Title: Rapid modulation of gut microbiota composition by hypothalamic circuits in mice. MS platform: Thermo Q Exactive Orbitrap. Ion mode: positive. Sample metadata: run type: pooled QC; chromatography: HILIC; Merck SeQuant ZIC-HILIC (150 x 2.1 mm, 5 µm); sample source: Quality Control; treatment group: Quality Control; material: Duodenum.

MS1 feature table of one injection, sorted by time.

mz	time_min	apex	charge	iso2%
125.107	20.61	7.3e4	-	-
183.945	20.61	4.1e4	-	-
90.094	20.61	4.0e4	-	-
209.043	20.61	3.8e4	-	-
160.108	20.61	3.8e4	-	-
84.057	20.67	4.2e5	-	-
225.029	20.67	3.4e5	-	-
634.540	20.67	1.3e5	-	-
638.572	20.67	9.3e4	-	-
268.980	20.67	7.4e4	-	-
213.018	20.67	6.3e4	-	-
207.989	20.67	6.0e4	-	-
251.990	20.67	6.0e4	-	-
222.055	20.67	5.6e4	-	-
110.060	20.72	1.1e5	-	-
238.099	20.72	6.0e4	-	-
152.107	20.77	5.7e4	-	-
155.093	20.83	8.9e4	-	-
91.058	20.88	6.0e5	1	-
94.062	20.88	3.1e5	-	-
77.036	20.88	4.8e4	-	-
110.060	20.99	1.0e5	-	-
144.982	21.04	1.2e6	-	-
114.063	21.09	2.8e5	-	-
74.060	21.52	1.7e6	-	-
146.081	21.52	1.3e6	-	-
123.055	21.52	1.2e6	-	-
94.062	21.52	1.1e6	-	-
138.091	21.52	9.9e5	1	-
61.040	21.52	9.4e5	-	-
111.044	21.52	4.8e5	-	-
70.065	21.52	4.2e5	-	-
156.072	21.52	4.1e5	-	-
91.052	21.52	4.1e5	-	-
61.029	21.52	4.0e5	-	-
75.055	21.52	4.0e5	-	-
77.091	21.52	3.8e5	-	-
162.076	21.52	3.6e5	-	-
89.071	21.52	3.2e5	-	-
138.116	21.52	3.0e5	-	-
